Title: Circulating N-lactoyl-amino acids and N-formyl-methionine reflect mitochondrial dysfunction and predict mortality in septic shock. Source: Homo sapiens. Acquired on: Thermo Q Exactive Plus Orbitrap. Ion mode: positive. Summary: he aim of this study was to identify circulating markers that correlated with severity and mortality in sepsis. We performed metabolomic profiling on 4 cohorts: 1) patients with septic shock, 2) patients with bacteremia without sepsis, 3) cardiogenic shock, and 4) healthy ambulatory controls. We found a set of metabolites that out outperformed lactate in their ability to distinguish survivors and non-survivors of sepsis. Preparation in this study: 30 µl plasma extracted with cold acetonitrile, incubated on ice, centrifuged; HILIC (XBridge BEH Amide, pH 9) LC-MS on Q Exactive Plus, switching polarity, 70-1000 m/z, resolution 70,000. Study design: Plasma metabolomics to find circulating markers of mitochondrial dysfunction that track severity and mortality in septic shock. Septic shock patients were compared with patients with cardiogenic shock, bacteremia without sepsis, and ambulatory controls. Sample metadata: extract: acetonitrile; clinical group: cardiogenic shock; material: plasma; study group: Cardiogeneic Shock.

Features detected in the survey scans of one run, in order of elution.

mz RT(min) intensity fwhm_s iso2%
412.284 3.60 2.3e5 6 -
510.252 3.60 1.8e5 5 -
556.053 3.60 1.6e5 19 -
447.051 3.60 1.4e5 17 -
512.268 3.60 1.3e5 5 -
656.068 3.60 1.2e5 12 -
483.296 3.60 1.2e5 11 -
150.058 3.60 1.1e5 10 -
629.713 3.60 1.1e5 15 -
365.550 3.60 1.0e5 8 -
543.589 3.60 9.7e4 12 -
615.038 3.60 9.2e4 9 -
444.056 3.62 1.8e6 17 -
432.311 3.62 1.4e6 5 -
414.300 3.62 1.3e6 6 -
547.304 3.62 1.2e6 6 -
597.364 3.62 6.2e5 5 -
136.089 3.62 5.2e5 6 -
478.197 3.62 4.4e5 9 -
530.278 3.62 3.3e5 5 -
369.129 3.62 3.2e5 5 -
449.337 3.62 3.2e5 4 -
551.061 3.62 3.1e5 18 -
710.071 3.62 2.8e5 11 -
321.181 3.62 2.5e5 8 -
167.091 3.62 2.5e5 8 -
292.191 3.62 2.1e5 6 -
510.570 3.62 1.9e5 13 -
315.134 3.62 1.6e5 19 -
397.044 3.62 1.6e5 19 -
344.243 3.62 1.5e5 11 -
402.285 3.62 1.3e5 8 -
270.080 3.62 1.2e5 7 -
418.554 3.62 1.2e5 6 -
219.076 3.62 1.2e5 11 -
72.081 3.62 1.2e5 9 -
658.395 3.62 9.8e4 19 -
207.149 3.64 1.5e6 5 -
444.197 3.64 4.6e5 6 -
160.076 3.64 3.1e5 4 -
251.139 3.64 2.9e5 5 -
74.096 3.64 2.6e5 22 -
339.048 3.64 2.1e5 13 -
283.007 3.64 2.0e5 11 -
521.577 3.64 1.5e5 19 -
226.108 3.64 1.5e5 11 -
468.223 3.66 1.3e6 7 -
336.053 3.66 1.3e6 18 -
499.056 3.66 1.3e6 17 -
448.051 3.66 1.3e6 17 -
391.053 3.66 1.1e6 17 -
501.053 3.66 9.9e5 15 -
179.040 3.66 8.4e5 17 -
171.076 3.66 7.6e5 6 -
526.264 3.66 7.5e5 6 -
83.060 3.66 6.1e5 7 -
287.044 3.66 5.9e5 15 -
219.113 3.66 5.5e5 8 -
554.056 3.66 5.5e5 13 -
101.071 3.66 5.5e5 6 -
914.553 3.66 5.2e5 21 -
395.047 3.66 4.9e5 18 -
412.306 3.66 4.9e5 6 -
503.050 3.66 4.7e5 15 -
148.043 3.66 4.6e5 6 -
328.103 3.66 4.5e5 6 -
283.050 3.66 4.4e5 18 -
553.058 3.66 3.6e5 15 -
85.048 3.66 3.5e5 5 -
605.062 3.66 3.3e5 11 -
378.177 3.66 3.0e5 15 -
607.058 3.66 3.0e5 8 -
181.038 3.66 2.9e5 13 -
344.041 3.66 2.3e5 19 -
653.354 3.66 2.2e5 6 -
662.060 3.66 2.2e5 9 -
445.054 3.66 2.1e5 11 -
872.076 3.66 2.1e5 5 -
170.045 3.66 2.0e5 5 -
550.062 3.66 2.0e5 20 -
199.144 3.66 2.0e5 9 -
310.176 3.66 1.9e5 12 -
285.005 3.66 1.8e5 9 -
289.040 3.66 1.8e5 12 -
630.420 3.66 1.6e5 7 -
980.592 3.66 1.5e5 17 -
232.044 3.66 1.5e5 18 -
609.056 3.66 1.4e5 13 -
675.418 3.66 1.3e5 14 -
106.065 3.66 1.2e5 6 -
158.081 3.66 1.2e5 9 -
718.775 3.66 1.1e5 15 -
916.057 3.66 1.1e5 15 -
723.052 3.66 1.1e5 12 -
135.092 3.66 9.9e4 19 -
312.547 3.66 9.5e4 7 -
439.270 3.66 9.1e4 9 -
337.051 3.66 8.5e4 15 -
510.821 3.66 8.4e4 12 -
266.116 3.68 1.5e6 7 -
